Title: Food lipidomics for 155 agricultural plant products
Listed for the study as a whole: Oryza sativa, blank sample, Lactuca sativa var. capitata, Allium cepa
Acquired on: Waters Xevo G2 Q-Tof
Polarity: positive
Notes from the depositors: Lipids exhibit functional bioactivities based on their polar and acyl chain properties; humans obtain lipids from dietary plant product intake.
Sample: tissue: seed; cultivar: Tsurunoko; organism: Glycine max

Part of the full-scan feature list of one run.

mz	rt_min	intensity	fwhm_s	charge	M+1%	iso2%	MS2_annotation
921.7506	7.32	6.6e3	10	-	-	-
722.6657	7.32	4.2e3	8	-	-	-
893.7986	7.34	2.4e4	12	1	32	9
940.7930	7.34	1.0e4	22	1	75	-
942.8128	7.34	1.0e4	14	-	-	-
900.7637	7.34	8.6e3	14	1	74	-
904.7785	7.34	3.5e3	18	-	-	-
986.8264	7.34	2.5e3	22	-	-	-
814.6892	7.37	5.8e3	9	-	-	-
911.6439	7.37	3.8e3	6	-	-	-
768.6584	7.37	3.0e3	10	-	-	-
893.7348	7.41	4.9e4	6	-	-	-
862.7469	7.41	4.7e4	9	1	56	-
932.7572	7.41	1.7e4	8	-	-	-
944.8213	7.41	1.4e4	9	1	67	-
903.7792	7.41	4.8e3	26	1	77	-
896.6741	7.41	4.0e3	7	-	-	-
888.7633	7.44	5.6e5	9	1	58	-	C55H102NO7+
929.7899	7.44	3.3e4	9	1	62	-	C57H105N2O7+
909.7013	7.44	3.5e3	9	1	62	-
918.8065	7.47	6.8e4	20	1	60	-
878.7180	7.47	2.0e4	6	1	16	-
970.8368	7.47	6.8e3	9	1	65	-
852.7057	7.47	5.1e3	9	1	58	-
959.8247	7.47	4.0e3	17	-	-	-
1030.8484	7.47	2.4e3	15	1	85	-
914.7762	7.51	6.4e5	11	1	60	-	C57H104NO7+
955.8014	7.51	3.4e4	13	1	71	-
840.7029	7.51	2.9e4	8	1	59	19	TG 50:6, C53H90O6 [M+NH4]+
919.7244	7.51	8.6e3	17	-	-	-
935.7050	7.51	6.2e3	10	1	52	-
906.7128	7.51	5.8e3	11	1	66	-
928.7902	7.51	4.1e3	19	-	-	-
988.8439	7.51	2.3e3	26	-	-	-
883.7621	7.55	2.4e3	17	-	-	-
866.7178	7.58	5.9e4	8	1	65	19	TG 52:7, C55H92O6 [M+NH4]+
419.3157	7.58	2.4e3	15	-	-	-
942.8027	7.62	2.4e4	8	1	62	-
941.7931	7.62	7.5e3	12	-	-	-
932.7986	7.62	3.7e3	23	-	-	-
962.7969	7.62	2.4e3	14	-	-	-
902.7785	7.65	7.8e3	10	-	-	-
817.7040	7.65	3.9e3	8	-	-	-
892.7330	7.68	4.7e6	8	1	68	21	TG 54:8, C57H94O6 [M+NH4]+
933.7591	7.68	9.1e4	8	1	67	-	C59H101N2O6+
894.6084	7.68	4.5e4	6	-	-	-
864.7594	7.68	3.5e4	8	1	58	-
892.5138	7.68	1.3e4	6	-	-	-
968.8205	7.68	9.1e3	8	1	62	-
981.6037	7.68	7.9e3	8	-	-	-
946.8338	7.68	6.9e3	21	1	35	-
906.7581	7.68	6.1e3	12	-	-	-
984.6082	7.68	4.3e3	6	-	-	-
963.7736	7.68	3.6e3	10	-	-	-
905.7857	7.68	2.9e3	12	-	-	-
890.7736	7.71	1.4e5	14	1	60	-	C55H104NO7+
892.8115	7.71	1.2e4	14	-	-	-
972.8484	7.71	9.3e3	10	1	65	-
897.6958	7.71	6.9e3	16	-	-	-
893.9462	7.71	2.4e3	23	-	-	-
880.7331	7.76	1.2e5	7	1	66	22	C56H98NO6+
854.7172	7.76	4.3e4	8	1	57	22	TG 51:6, C54H92O6 [M+NH4]+
931.8016	7.76	1.0e4	16	-	-	-
842.7181	7.79	2.1e5	9	1	58	20
916.7899	7.82	2.2e5	12	1	68	-	C57H106NO7+
920.8164	7.82	1.6e4	33	1	48	18
957.8162	7.82	1.6e4	12	1	65	-
922.7515	7.82	8.6e3	10	-	-	-
930.8062	7.82	2.6e3	17	-	-	-
868.7335	7.89	9.9e5	9	1	59	19	TG 52:6, C55H94O6 [M+NH4]+
909.7613	7.89	2.2e4	9	-	-	-
872.7492	7.89	8.9e3	9	-	-	-
911.7634	7.89	4.7e3	11	-	-	-
970.8341	7.93	1.2e4	11	1	67	-
985.6202	7.93	7.5e3	11	1	53	-
1024.8459	7.93	4.4e3	13	1	61	-
894.7515	7.97	6.0e6	11	1	77	26
895.6322	7.97	1.2e5	11	-	-	-
896.8653	7.97	1.1e5	13	-	-	-
935.7766	7.97	9.8e4	11	1	66	-
898.3272	7.97	3.8e4	7	-	-	-
1010.8305	7.97	7.6e3	15	1	66	-
983.6214	7.97	6.1e3	13	-	-	-
830.7191	7.97	3.3e3	13	-	-	-
894.6369	8.00	5.7e4	17	-	-	-
964.7921	8.00	4.3e3	19	1	82	-
950.7953	8.00	2.3e3	11	-	-	-
882.7489	8.04	2.6e5	10	1	62	20	TG 53:6, C56H96O6 [M+NH4]+
856.7344	8.04	8.6e4	8	1	55	19
880.7125	8.04	3.9e4	8	-	-	-
818.7180	8.04	2.6e4	8	1	56	-
922.7800	8.04	9.7e3	11	-	-	-
915.6804	8.04	3.5e3	15	-	-	-
925.7698	8.04	3.3e3	8	1	37	-
844.7336	8.07	4.0e5	8	1	59	20	TG 50:4, C53H94O6 [M+NH4]+
892.7887	8.07	2.6e4	8	1	63	-
960.8308	8.07	4.3e3	10	-	-	-
974.8573	8.07	3.2e3	8	-	-	-
919.8116	8.11	3.1e4	12	-	-	-
972.8537	8.11	8.6e3	11	-	-	-
959.8321	8.11	3.7e3	12	-	-	-
911.7777	8.14	6.3e4	9	1	70	22	C57H103N2O6+
908.7656	8.14	2.5e4	8	-	-	-
946.8351	8.14	9.4e3	9	1	78	-
968.8190	8.14	4.9e3	13	-	-	-
941.7985	8.14	3.7e3	7	-	-	-
987.8511	8.14	3.1e3	11	-	-	-
891.6797	8.14	2.8e3	9	1	85	-
870.7512	8.18	3.8e6	9	1	62	18	C55H100NO6+
872.0983	8.18	5.4e4	9	-	-	-
871.0753	8.18	2.0e4	9	-	-	-
870.5071	8.18	1.1e4	11	-	-	-
870.9884	8.18	4.7e3	7	-	-	-
879.7289	8.22	5.7e3	13	-	-	-
599.5055	8.22	3.7e3	9	-	-	-
896.7689	8.26	6.3e6	13	1	78	28	TG 54:6, C57H98O6 [M+NH4]+
897.1353	8.26	2.0e5	9	1	88	68
898.6430	8.26	1.0e5	9	-	-	-
900.7976	8.26	9.1e4	11	-	-	-
897.9090	8.26	8.2e4	9	-	-	-
900.1089	8.26	7.2e4	9	-	-	-
899.3653	8.26	6.8e4	9	-	-	-
900.3486	8.26	4.8e4	9	-	-	-
896.5339	8.26	3.1e4	11	-	-	-
900.5982	8.26	2.6e4	9	-	-	-
879.7399	8.26	8.0e3	19	-	-	-
896.2397	8.26	6.4e3	13	1	80	-
896.1410	8.26	3.1e3	15	-	-	-
895.9591	8.26	2.5e3	15	-	-	-
937.7944	8.29	1.0e5	13	1	68	22	C59H105N2O6+
1012.8515	8.29	7.1e3	13	1	65	-
987.6391	8.29	6.9e3	13	1	52	-
832.7339	8.29	6.7e3	8	-	-	-
1026.8655	8.29	4.5e3	13	-	-	-
966.8124	8.29	4.4e3	13	1	73	-
945.8314	8.29	4.1e3	13	-	-	-
986.6411	8.29	3.6e3	13	-	-	-
858.7518	8.33	8.1e4	8	1	63	-	C54H100NO6+
820.7365	8.33	7.4e4	8	1	55	17	TG 48:2, C51H94O6 [M+NH4]+
861.7823	8.33	2.4e3	13	-	-	-
884.7673	8.36	2.8e5	9	1	62	21	C56H102NO6+
922.7835	8.36	9.8e4	9	1	63	25	TG 56:7, C59H100O6 [M+NH4]+
921.8295	8.36	8.4e3	9	-	-	-
391.2835	8.36	4.8e3	9	-	-	-
902.7308	8.36	4.5e3	8	-	-	-
917.6926	8.36	2.8e3	11	-	-	-
970.8405	8.39	1.8e4	9	-	-	-
972.8454	8.39	5.0e3	13	-	-	-
846.7519	8.44	5.5e5	9	1	57	18	TG 50:3, C53H96O6 [M+NH4]+
910.7841	8.44	5.6e4	11	1	62	24
893.7026	8.44	2.5e3	11	-	-	-
872.7691	8.47	5.7e6	11	1	74	24
913.7944	8.47	9.2e4	9	-	-	-
875.1011	8.47	8.8e4	6	-	-	-
873.9048	8.47	4.3e4	6	-	-	-
915.8001	8.47	1.8e4	9	-	-	-
988.8552	8.47	6.3e3	11	1	58	-
963.6377	8.47	5.2e3	6	-	-	-
898.6701	8.54	6.7e4	13	-	-	-
834.7532	8.54	4.8e3	11	1	51	-
881.7667	8.54	4.0e3	15	-	-	-
898.2985	8.54	2.6e3	20	-	-	-
898.7846	8.58	5.8e6	13	1	75	25	TG 54:5, C57H100O6 [M+NH4]+
899.1518	8.58	1.7e5	7	1	86	66
900.8991	8.58	1.0e5	15	-	-	-
900.6613	8.58	8.5e4	7	-	-	-
902.1276	8.58	5.6e4	7	-	-	-
901.3833	8.58	5.1e4	9	-	-	-
900.3953	8.58	4.6e4	9	-	-	-
902.3667	8.58	3.3e4	9	-	-	-
899.3539	8.58	2.0e4	9	-	-	-
903.8086	8.58	1.5e4	13	-	-	-
903.3533	8.58	2.9e3	11	-	-	-
939.8098	8.61	9.2e4	13	1	69	23	C59H107N2O6+
989.6526	8.61	6.7e3	13	-	-	-
1028.8800	8.61	5.0e3	13	1	66	-
969.8372	8.61	2.8e3	13	-	-	-
860.7673	8.65	4.7e4	11	1	63	-	C54H102NO6+
1014.8684	8.65	7.7e3	13	1	74	-
954.8316	8.65	2.5e3	17	1	69	-
924.7990	8.69	2.4e5	9	1	65	24	C59H106NO6+
822.7520	8.69	2.1e4	9	1	49	12
974.8655	8.69	3.9e3	15	-	-	-
894.7529	8.69	2.6e3	11	-	-	-
886.7832	8.72	3.7e5	8	1	64	21	TG 53:4, C56H100O6 [M+NH4]+
972.8563	8.72	1.5e4	8	-	-	-
848.7678	8.76	3.0e6	8	1	57	17	TG 50:2, C53H98O6 [M+NH4]+
912.7983	8.76	9.1e4	8	1	66	-	TG 55:5, C58H102O6 [M+NH4]+
889.7950	8.76	7.3e4	8	1	56	-
876.0054	8.79	3.7e3	11	-	-	-
575.5032	8.79	3.4e3	11	-	-	-
874.7839	8.83	4.9e6	9	1	69	21
875.1477	8.83	1.2e5	11	-	-	-
915.8107	8.83	8.0e4	9	1	63	17
875.6654	8.83	7.9e4	9	-	-	-
877.1179	8.83	5.9e4	7	-	-	-
879.7889	8.83	9.1e3	9	-	-	-
963.6553	8.83	4.3e3	7	-	-	-
1004.8813	8.83	3.7e3	11	-	-	-
945.8224	8.83	2.8e3	9	-	-	-
